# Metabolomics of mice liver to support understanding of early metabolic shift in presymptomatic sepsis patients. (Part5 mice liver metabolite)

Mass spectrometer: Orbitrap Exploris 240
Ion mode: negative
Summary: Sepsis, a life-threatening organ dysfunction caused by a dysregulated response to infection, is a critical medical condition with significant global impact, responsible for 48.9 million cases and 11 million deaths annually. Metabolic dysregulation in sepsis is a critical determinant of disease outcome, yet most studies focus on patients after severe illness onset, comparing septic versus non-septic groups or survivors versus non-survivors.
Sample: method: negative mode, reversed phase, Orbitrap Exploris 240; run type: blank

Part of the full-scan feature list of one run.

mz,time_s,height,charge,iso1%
265.890,339,5.1e4,-,-
496.790,339,4.9e4,-,-
463.792,339,2.8e4,-,-
231.871,341,1.0e5,-,-
299.825,341,3.1e4,-,-
218.868,341,2.6e4,-,-
147.942,343,3.1e4,-,-
257.857,343,2.2e4,-,-
216.870,344,3.1e4,-,-
262.858,344,3.0e4,-,-
232.859,344,2.9e4,-,-
498.784,345,5.4e4,-,-
275.918,345,3.7e4,-,-
215.905,345,2.7e4,-,-
255.861,345,2.6e4,-,-
437.814,346,2.4e4,-,-
220.909,347,3.4e4,-,-
244.884,347,3.4e4,-,-
121.905,347,2.2e4,-,-
155.909,348,2.9e4,-,-
177.845,348,2.5e4,-,-
453.786,351,7.1e4,-,-
185.884,351,4.5e4,-,-
280.869,353,2.9e4,-,-
191.932,353,2.8e4,-,-
227.879,353,2.5e4,-,-
465.787,354,9.7e4,-,-
455.758,354,2.6e4,-,-
227.901,354,2.6e4,-,-
472.761,354,2.4e4,-,-
654.720,355,3.0e4,-,-
173.876,357,4.3e4,-,-
134.895,357,2.7e4,-,-
332.796,357,2.2e4,-,-
267.848,357,4.6e4,-,-
500.785,357,3.6e4,-,-
509.798,357,2.5e4,-,-
247.885,357,2.3e4,-,-
512.794,359,2.5e4,-,-
277.877,361,2.8e4,-,-
259.816,363,3.0e4,-,-
558.717,365,2.5e4,-,-
294.869,365,2.3e4,-,-
455.787,366,3.2e4,-,-
85.947,367,8.8e4,-,-
285.853,367,7.0e4,-,-
226.900,367,6.4e4,-,-
210.879,367,4.3e4,-,-
179.842,367,2.8e4,-,-
181.908,367,2.6e4,-,-
98.939,367,2.6e4,-,-
336.018,367,2.5e4,-,-
273.827,367,2.4e4,-,-
342.824,367,2.3e4,-,-
646.686,367,2.3e4,-,-
171.012,368,3.4e4,-,-
495.791,368,2.8e4,-,-
408.789,369,3.3e4,-,-
179.903,369,2.2e4,-,-
265.877,370,4.7e4,-,-
214.880,370,4.1e4,-,-
248.849,370,2.9e4,-,-
306.773,370,2.4e4,-,-
138.860,370,2.3e4,-,-
174.829,371,5.0e4,-,-
243.033,371,3.6e4,-,-
124.886,371,2.5e4,-,-
257.819,371,8.0e4,-,-
145.051,371,3.1e4,-,-
217.851,371,2.6e4,-,-
238.858,373,1.1e5,-,-
316.801,373,9.6e4,-,-
265.851,373,8.7e4,-,-
240.855,373,7.3e4,-,-
318.798,373,6.5e4,-,-
141.868,373,5.8e4,-,-
193.839,373,4.9e4,-,-
212.864,373,2.9e4,-,-
191.855,373,2.4e4,-,-
129.056,373,2.3e4,-,-
274.960,374,3.0e4,-,-
166.833,374,2.5e4,-,-
278.828,374,2.5e4,-,-
197.852,374,2.3e4,-,-
247.884,374,2.2e4,-,-
165.844,374,8.9e4,-,-
128.871,374,3.3e4,-,-
172.830,375,1.0e5,-,-
470.838,376,2.3e4,-,-
330.827,376,3.1e4,-,-
159.869,377,6.4e4,-,-
220.845,377,2.6e4,-,-
291.885,378,8.2e4,-,-
282.989,378,3.5e4,-,-
303.913,378,9.4e4,-,-
302.913,378,3.0e4,-,-
214.926,378,2.7e4,-,-
176.906,378,2.6e4,-,-
230.874,378,2.4e4,-,-
122.894,379,7.3e4,-,-
